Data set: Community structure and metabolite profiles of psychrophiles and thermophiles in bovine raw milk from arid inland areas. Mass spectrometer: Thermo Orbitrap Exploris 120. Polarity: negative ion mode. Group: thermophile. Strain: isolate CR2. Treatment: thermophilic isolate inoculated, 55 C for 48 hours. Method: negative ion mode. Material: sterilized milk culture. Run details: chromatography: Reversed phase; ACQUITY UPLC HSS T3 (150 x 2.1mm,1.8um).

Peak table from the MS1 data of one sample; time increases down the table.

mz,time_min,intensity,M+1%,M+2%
463.2925,7.44,2.4e5,-,-
797.0898,7.44,1.8e5,-,-
988.7747,7.44,1.6e5,-,-
822.6165,7.44,1.1e5,-,-
507.4432,7.45,2.6e5,-,-
837.3306,7.45,1.4e5,-,-
659.1889,7.45,1.4e5,-,-
353.1429,7.45,2.6e5,-,-
912.7039,7.45,2.4e5,-,-
710.4288,7.45,2.4e5,72,-
161.9140,7.45,2.3e5,-,-
688.4479,7.45,2.0e5,-,-
527.1585,7.45,1.7e5,-,-
370.3417,7.45,1.5e5,-,-
816.6414,7.45,1.5e5,-,-
955.1876,7.45,1.4e5,-,-
314.2790,7.46,2.5e5,-,-
667.5111,7.46,2.1e5,-,-
745.3074,7.46,2.0e5,-,-
601.2229,7.46,2.0e5,-,-
381.1922,7.46,1.7e5,-,-
117.9332,7.46,1.7e5,-,-
783.5941,7.46,1.6e5,-,-
718.0842,7.46,1.2e5,-,-
829.6584,7.46,2.3e5,-,-
630.5037,7.47,2.3e5,-,-
137.8922,7.47,2.7e5,-,-
631.3483,7.47,1.9e5,-,-
827.1613,7.47,1.7e5,-,-
733.0774,7.47,1.4e5,-,-
891.1732,7.47,1.3e5,-,-
729.4358,7.48,1.6e5,-,-
